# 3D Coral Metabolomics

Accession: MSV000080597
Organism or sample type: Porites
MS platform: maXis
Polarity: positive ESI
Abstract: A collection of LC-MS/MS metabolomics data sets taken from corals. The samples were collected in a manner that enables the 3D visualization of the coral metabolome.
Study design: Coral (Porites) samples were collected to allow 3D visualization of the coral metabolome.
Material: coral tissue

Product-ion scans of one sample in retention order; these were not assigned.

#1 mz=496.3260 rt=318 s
tall, >40%: 496.3216 | medium, 10-40%: 261.1693 / 351.2115 / 280.8131 / 342.8096 / 361.9127 / 401.7164 / 168.0366 / 147.1172 / 461.1796 / 113.0253 / 415.1621 / 295.1112 / 80.9425 / 340.8471 / 48.0326 / 185.0438 / 382.2951 / 321.1225 / 201.1302 / 410.0583 / 277.1013 / 338.1111 / 414.0045 / 179.0868 / 311.9196 | short, <10%: 152.0108 / 172.8846 / 203.0547 / 267.1592 / 277.9193 / 370.7202 / 176.9200 / 401.1508 / 419.2711 / 201.0727

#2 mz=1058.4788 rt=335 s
tall, >40%: 439.2834 / 421.2744 | medium, 10-40%: 440.2842 / 393.2774 / 597.3035 / 422.2771 / 394.2829 / 598.3173 / 163.0629 / 625.1565 / 265.0912 / 133.0484 / 424.2883 / 579.3009 / 247.0826 / 437.2677 | short, <10%: 266.0945 / 615.3130 / 616.3228 / 1049.4618 / 259.0826 / 375.2655 / 246.1266 / 441.2859 / 295.0979 / 168.0340 / 183.1154 / 274.0555 / 278.0948 / 427.1717 / 423.2785 / 438.6862 / 599.3213 / 195.0453 / 248.0983 / 439.3683

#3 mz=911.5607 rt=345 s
tall, >40%: 853.6005 / 854.6072 | medium, 10-40%: 911.5517 / 777.1637 / 855.6024 / 869.5650 / 109.1036 / 136.0727 / 293.1710 / 263.2032 / 870.5384 / 311.1404 / 437.2048 / 483.2596 / 705.5354 / 593.3712 / 326.7776 / 453.7387 / 726.6154 / 737.5875 / 263.1193 / 614.6314 / 755.5761 / 818.5759 / 377.2239 / 748.3046 / 860.8879 / 908.5632 / 494.7942 / 508.3140 | short, <10%: 428.2113 / 352.1617 / 459.3325 / 853.4792 / 338.2167 / 505.1548

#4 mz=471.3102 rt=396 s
tall, >40%: 247.1331 / 245.1165 | medium, 10-40%: 203.1111 / 260.1393 / 248.1269 / 200.1214 / 189.1257 / 158.0749 / 190.1241 / 97.0814 / 288.2098 / 309.1805 / 168.0356 / 121.1004 / 179.0948 / 205.0877 / 246.1198 / 183.1129 / 211.1106 / 217.1286 / 408.3737 / 251.1368 / 256.1725 / 139.0291 / 194.8456 / 184.0725 / 225.1294 / 263.1747 / 191.0654 / 203.0718 / 316.1611 / 146.0896 / 145.1014 / 167.1335 / 212.1537 / 107.0825

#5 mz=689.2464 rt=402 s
tall, >40%: 602.2375 / 603.2413 | medium, 10-40%: 604.2326 / 689.2393 / 629.2200 / 687.3373 / 574.2477 / 301.1429 / 487.1912 / 570.2106 / 518.2087 / 658.2208 / 516.2263 / 661.2526 / 575.2451 / 257.0831 / 382.7267 / 602.3203 / 615.1916 / 340.1136 / 596.2032 / 630.2156 / 189.1249 / 429.1421 / 601.2305 / 397.2151 / 483.2341 / 495.2416 / 509.2115 / 147.0763 / 164.9179 / 515.1931 / 631.4124 / 527.2848 / 605.2394 / 193.0829

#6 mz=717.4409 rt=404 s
tall, >40%: 717.4376 | medium, 10-40%: 633.2264 / 97.0970 / 341.0065 / 683.2745 / 112.9028 / 714.2252 / 292.9604 / 340.8655 / 103.0361 | short, <10%: 555.1637 / 277.0881 / 269.1351 / 336.0638 / 666.2865 / 347.0035 / 686.2976 / 370.2113 / 247.1256 / 604.2534 / 676.3607 / 179.0363 / 298.1274 / 494.1274 / 345.0289 / 401.2146 / 381.2387 / 452.2417 / 613.8194 / 397.2903 / 163.0596 / 197.0912 / 290.0044 / 344.9957 / 482.2865 / 598.2727

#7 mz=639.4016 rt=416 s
tall, >40%: 639.4016 | medium, 10-40%: 485.2996 / 621.3885 / 624.2894 / 486.3047 | short, <10%: 553.2826 / 552.2691 / 192.1137 / 337.1027 / 623.3535 / 235.1070 / 197.0381 / 456.2453 / 469.2690 / 488.3119 / 363.1959 / 396.8824 / 499.0799 / 623.2620 / 80.9478 / 418.2461 / 325.2491 / 467.2899 / 563.3621 / 621.2587 / 622.7064 / 204.9200 / 189.0648 / 197.0995 / 108.1011 / 177.0866 / 347.2442 / 163.1104 / 105.0720 / 626.5118 / 390.3436

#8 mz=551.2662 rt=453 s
tall, >40%: 551.2635 | medium, 10-40%: 256.2615 / 69.0178 / 523.2660 / 533.2541 / 253.1683 / 534.2579 / 179.0948 / 478.9569 | short, <10%: 533.1575 / 428.6770 / 140.9506 / 337.1032 / 450.2445 / 269.0318 / 228.0618 / 434.1808 / 524.3039 / 549.2408 / 190.0391 / 285.1234 / 325.2778 / 204.0161 / 251.1512 / 365.2483 / 448.2112 / 449.2032 / 237.1291 / 435.2086 / 461.2541 / 271.1346 / 421.2540 / 496.3216 / 121.1026 / 342.1182 / 491.2022

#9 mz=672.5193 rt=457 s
tall, >40%: 615.2444 / 557.2396 / 558.2420 / 588.2577 | medium, 10-40%: 616.2413 / 89.0565 / 617.2392 / 643.2496 / 643.0530 / 597.3083 / 589.2572 / 501.2114 / 557.2990 / 587.2681 / 245.2227 / 504.1992 / 582.2864 / 600.2134 / 414.1901 / 320.9074 / 598.2455 / 365.3237 / 597.2437 / 616.1749 / 588.3436 / 670.4258 / 390.8381 / 399.2813 / 581.2795 / 197.2360 / 544.2062 / 562.2746 / 168.0364 / 188.0791 / 337.1063 / 350.1911

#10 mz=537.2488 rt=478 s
tall, >40%: 537.2475 | medium, 10-40%: 449.2342 / 535.2379 / 481.2619 / 207.0996 / 193.1094 / 216.1358 / 308.2720 / 151.0979 / 234.1055 / 156.9645 / 200.8568 / 190.0910 / 282.2725 / 305.1876 / 109.1016 / 157.0965 / 200.1559 / 281.1795 / 407.1689 / 278.9772 / 226.1324 / 482.3689 / 202.0530 / 185.1005 / 281.2895 / 420.2523 / 82.9416 / 181.0981 / 299.3022 / 449.2669 / 535.3223 / 186.8001 / 211.0864 / 350.2992 / 477.2136

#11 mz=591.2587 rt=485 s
tall, >40%: 591.2595 | medium, 10-40%: 589.2497 / 339.2868 / 532.2477 / 589.2874 / 485.2338 / 531.2350 / 533.2456 / 552.0484 / 161.0452 / 370.1920 / 437.0638 / 167.0922 / 532.3174 / 461.2344 / 314.2867 / 475.2442 / 143.0778 / 387.1374 / 98.9173 / 259.1108 / 365.1302 / 489.2301 / 518.2672 / 446.2333 / 475.1055 / 528.6776 / 417.3275 / 534.2692 / 111.1145 / 293.1678 / 461.1239 / 256.8185 / 186.1079 / 309.2396 / 474.2252

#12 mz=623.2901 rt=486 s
tall, >40%: 623.2904 / 531.2337 / 591.2599 / 549.2471 / 563.2852 | medium, 10-40%: 592.2607 / 339.2892 / 559.2398 / 564.2866 / 621.3859 / 550.2507 / 515.2413 / 532.2449 / 485.2328 / 516.2485 / 545.3909 / 504.2353 / 155.0923 / 533.2443 / 199.1139 / 503.2419 / 513.2247 / 564.3294 / 612.2933 / 486.1993 / 237.0830 / 449.3672 / 147.0497 / 161.1057 / 536.2653 / 560.2426 / 393.9767 / 190.0061 / 207.1454 / 237.1126 / 249.1608

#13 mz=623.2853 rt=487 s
tall, >40%: 623.2877 | medium, 10-40%: 531.2369 / 559.2329 / 592.2591 / 591.2594 / 532.2459 / 549.2467 / 550.2551 / 563.2801 / 593.2684 / 560.2325 / 339.2808 | short, <10%: 541.2216 / 485.1317 / 513.2366 / 515.2410 / 361.3376 / 590.2510 / 476.2627 / 485.2311 / 439.3647 / 459.2234 / 364.1544 / 476.2213 / 486.2058 / 592.1206 / 380.4002 / 429.3680 / 472.2135 / 606.2870 / 101.0580 / 340.2890 / 551.2584 / 621.2725 / 124.0514 / 199.1221

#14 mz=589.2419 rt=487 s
tall, >40%: 589.2429 | medium, 10-40%: 531.2362 / 529.2207 / 533.2466 / 447.2012 / 530.2185 / 277.1241 / 247.1253 / 270.1662 / 168.0338 / 471.2870 / 456.2489 / 547.1641 / 387.0745 / 472.1331 / 532.3262 / 391.3255 / 202.1603 / 259.8246 | short, <10%: 302.6886 / 79.0524 / 127.0875 / 313.2723 / 487.2005 / 148.1387 / 229.1585 / 271.0687 / 485.2391 / 105.0698 / 168.0648 / 256.8278 / 411.7743 / 565.3494 / 284.1605 / 460.2233 / 499.2035

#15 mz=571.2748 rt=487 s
tall, >40%: 556.2488 / 557.2524 / 571.2712 | medium, 10-40%: 558.2556 / 469.2092 / 539.2458 / 554.2679 / 559.2599 / 556.3282 / 91.0493 | short, <10%: 382.1974 / 397.3333 / 196.8692 / 467.2296 / 227.1378 / 277.1771 / 300.7998 / 477.2654 / 509.1120 / 188.1472 / 509.2928 / 508.2961 / 510.3013 / 105.0942 / 420.2317 / 107.0823 / 415.1656 / 253.0888 / 259.0946 / 310.2469 / 314.0997 / 455.3789 / 485.2455 / 210.1372 / 377.1814 / 434.4700

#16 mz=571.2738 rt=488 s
tall, >40%: 556.2520 / 557.2531 | medium, 10-40%: 558.2507 / 571.2703 / 554.2753 / 540.2542 / 539.2453 | short, <10%: 559.2537 / 421.2422 / 508.2742 / 469.2032 / 471.2156 / 308.1674 / 198.9793 / 222.2395 / 317.2540 / 133.1002 / 137.1276 / 93.0692 / 200.8512 / 440.2364 / 556.1731 / 95.0841 / 150.0856 / 259.9114 / 475.2617 / 495.2193 / 497.2296 / 101.0681 / 237.0249 / 493.2571 / 173.1318 / 464.2968 / 497.0036

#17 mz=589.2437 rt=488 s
tall, >40%: 589.2458 | medium, 10-40%: 529.2244 / 531.2254 / 530.2352 / 214.0979 / 245.1203 / 572.3525 / 231.2035 / 518.2176 / 82.0065 / 551.5023 / 367.2834 / 513.5762 / 263.2325 / 505.2179 / 374.7303 / 578.2265 / 137.1299 / 362.1471 / 206.8938 / 400.1918 / 487.2449 / 125.0677 / 260.8063 / 517.2903 / 145.0989 / 338.1220 / 415.2835 | short, <10%: 473.1968 / 517.2255 / 200.8540 / 277.1939 / 446.2377 / 485.2536 / 441.3090 / 457.2265

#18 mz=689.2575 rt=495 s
tall, >40%: 689.2577 / 601.2419 | medium, 10-40%: 602.2519 / 657.2306 / 629.2310 / 598.2224 / 603.2571 | short, <10%: 630.2416 / 658.2363 / 611.2347 / 629.2726 / 600.2278 / 599.2228 / 604.3461 / 587.2354 / 483.2776 / 597.2159 / 661.2495 / 583.2224 / 524.1580 / 519.2622 / 605.3483 / 659.2435 / 46.0759 / 293.2462 / 614.2252 / 630.3287 / 671.2594 / 247.0256 / 570.2228 / 601.3125 / 631.2374 / 199.2093 / 515.2023 / 146.0583 / 184.8951

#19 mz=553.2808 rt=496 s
tall, >40%: 553.2808 | medium, 10-40%: 477.2586 / 509.2890 / 377.2390 | short, <10%: 407.2167 / 550.2502 / 510.2957 / 504.2534 / 480.2774 / 196.8631 / 451.2124 / 466.2418 / 437.1971 / 525.2280 / 535.2725 / 524.2488 / 536.2835 / 375.8741 / 281.1095 / 254.8186 / 140.9062 / 184.8815 / 223.0652 / 547.7272 / 438.1949 / 305.2847 / 497.2754 / 125.0654 / 209.0121 / 229.1135 / 493.2573 / 505.2472 / 224.0210 / 479.2793 / 135.1144 / 151.0711

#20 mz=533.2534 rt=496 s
tall, >40%: 515.2471 / 533.2542 / 516.2504 / 507.2713 / 435.2521 | medium, 10-40%: 531.3708 / 506.2276 / 448.2286 / 508.2796 / 447.2159 / 462.2301 / 517.2493 / 509.2784 / 464.3094 / 444.2200 / 135.1168 / 177.1606 / 456.2210 / 471.2672 / 228.2628 / 303.1247 / 316.0476 / 199.0718 / 251.0250 / 436.2583 / 133.0979 / 295.1623 / 500.3059 / 489.3795 / 252.0685 / 321.1629 / 420.2373 / 489.2464 / 520.2603 / 126.0723 / 357.1520

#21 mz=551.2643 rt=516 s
tall, >40%: 551.2645 | medium, 10-40%: 251.0880 | short, <10%: 533.2467 / 313.1248 / 229.1255 / 450.1976 / 95.0937 / 434.2383 / 121.0150 / 549.3381 / 223.0670 / 138.9071 / 198.8643 / 463.9839 / 487.2096 / 374.8496 / 190.0417 / 241.2083 / 202.0333 / 368.0761 / 480.2404 / 533.6299 / 548.3275 / 280.2536 / 504.0790 / 133.1025 / 164.1146 / 449.1986 / 531.3868 / 533.6896 / 153.0812 / 214.1589 / 121.0981 / 201.1583 / 493.2878 / 508.2689

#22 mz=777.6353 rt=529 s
tall, >40%: 367.3187 / 365.3011 | medium, 10-40%: 584.5245 / 602.5334 / 368.3191 / 282.2791 / 430.6957 / 566.5263 / 233.1753 / 365.2442 / 381.2850 / 389.2523 / 370.2608 / 548.5092 / 475.2356 | short, <10%: 224.0210 / 296.3040 / 249.2267 / 437.2240 / 606.8995 / 222.2483 / 273.2234 / 606.3903 / 623.2368 / 432.2854 / 486.2668 / 430.3987 / 137.1322 / 285.2676 / 501.4805 / 760.5463 / 370.8157 / 372.1873 / 434.6846 / 477.2293 / 651.2659

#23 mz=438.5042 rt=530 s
tall, >40%: 438.5052 | medium, 10-40%: 112.9977 | short, <10%: 169.0209 / 335.2734 / 171.0729 / 46.9095 / 147.1173 / 109.1037 / 214.2511 / 94.9872 / 237.1443 / 145.0223 / 157.0144 / 161.0973 / 289.2297 / 363.2903 / 413.3334 / 137.0950 / 432.1823 / 164.1198 / 186.2220 / 199.1028 / 242.1881 / 271.3146 / 401.3062 / 175.0503 / 184.2038 / 151.1127 / 161.1285 / 205.0310 / 179.1347 / 351.2078 / 435.6772 / 193.0019 / 179.0336 / 197.0437

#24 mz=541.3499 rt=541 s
tall, >40%: 541.3494 | medium, 10-40%: 152.0083 / 156.9644 / 505.3286 / 162.0988 / 154.0962 / 242.8432 / 123.0638 / 465.2994 / 509.2963 / 78.9817 / 163.1356 / 119.0830 / 236.1564 / 147.0762 / 150.0661 / 223.0165 / 282.2739 | short, <10%: 193.2034 / 207.1769 / 93.0711 / 316.1006 / 326.7239 / 413.2767 / 485.4123 / 147.0159 / 283.2800 / 483.2206 / 95.0860 / 428.2116 / 256.2580 / 281.0428 / 378.7700 / 471.1190 / 537.2452 / 301.1483

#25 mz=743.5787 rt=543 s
tall, >40%: 413.2671 | medium, 10-40%: 414.2694 / 353.3040 / 301.1410 | short, <10%: 423.7455 / 370.7416 / 367.7806 / 316.7754 / 422.7849 / 371.7756 / 314.7804 / 372.7372 / 369.7800 / 425.7390 / 123.1212 / 415.2705 / 456.6996 / 349.2780 / 454.2843 / 366.8186

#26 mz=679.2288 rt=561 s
tall, >40%: 679.2300 | medium, 10-40%: 619.2177 / 620.2039 | short, <10%: 601.2570 / 649.1223 / 163.0799 / 647.2156 / 323.0981 / 353.9065 / 377.1897 / 151.0235 / 140.8987 / 545.2484 / 201.9346 / 318.2108 / 435.9843 / 589.2643 / 661.2130 / 205.1591 / 563.2395 / 621.2192 / 643.2593 / 168.0393 / 587.2384 / 316.1151 / 539.2565 / 273.1382 / 531.4880 / 357.8627 / 533.2493 / 675.5390 / 161.9573 / 193.0875 / 495.3389 / 502.2424 / 511.2950

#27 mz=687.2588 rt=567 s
tall, >40%: 600.2493 / 687.2573 / 602.2529 | medium, 10-40%: 585.2292 / 595.2108 / 458.2083 / 591.2572 / 564.2704 / 601.2527 / 652.2899 / 655.2306 / 651.2912 / 515.2079 / 256.8188 / 599.2419 / 630.2372 / 560.2430 / 559.2234 / 619.2429 / 657.2289 / 592.2560 / 565.2675 / 459.2135 / 586.2341 / 656.2445 / 603.2546 / 629.2323 / 627.2324 / 357.1600 / 505.2586 / 251.0866 / 300.8107 / 571.2142 / 441.1924 | short, <10%: 99.0539 / 343.2259

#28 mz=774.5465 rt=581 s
tall, >40%: 774.5482 | medium, 10-40%: 372.7338 / 452.3053 / 363.2604 / 430.7027 / 422.7954 / 196.8665 / 148.9628 / 506.6177 / 606.8511 / 382.8318 / 772.6387 / 133.0866 / 166.0968 / 198.8645 / 242.8507 / 224.0064 / 271.2460 / 506.7878 / 169.0509 / 372.7654 / 397.7542 / 679.5233 | short, <10%: 446.6748 / 499.2799 / 184.0697 / 432.7282 / 301.2108 / 635.4850 / 257.3255 / 401.2307 / 440.8167 / 503.3880 / 503.5129 / 548.6095 / 770.7170

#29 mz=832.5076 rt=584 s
tall, >40%: 774.5455 / 775.5528 | medium, 10-40%: 512.8231 / 776.5502 / 444.9331 / 780.4493 / 430.7044 / 775.1494 / 543.4377 / 213.1190 / 513.8649 / 117.0937 / 315.2287 / 571.6209 / 479.3444 / 523.3350 / 686.0525 / 775.4022 / 726.8150 / 779.7608 / 339.1429 / 352.8976 / 386.1685 / 535.6299 / 255.0696 / 377.2401 / 455.9823 / 547.7186 / 183.0860 / 277.0386 / 466.6645 / 515.2808 / 668.6595 / 410.8439 / 423.2289 / 501.4143

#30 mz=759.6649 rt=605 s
tall, >40%: 488.6529 / 492.6587 / 490.6542 | medium, 10-40%: 436.6840 / 432.7001 / 430.6997 / 548.6084 / 372.7400 / 546.6148 / 254.8227 / 486.6569 / 544.6165 / 374.7318 / 434.6900 / 559.3933 / 258.8654 / 621.4141 / 256.8235 / 706.6476 / 95.0863 / 233.0274 / 198.8599 / 485.6900 / 550.6171 / 243.0682 / 220.1028 / 224.8288 / 352.9134 / 399.2115 / 312.7731 / 525.3982 / 413.1406 / 258.8187 / 550.6732 / 298.1317 / 319.1094
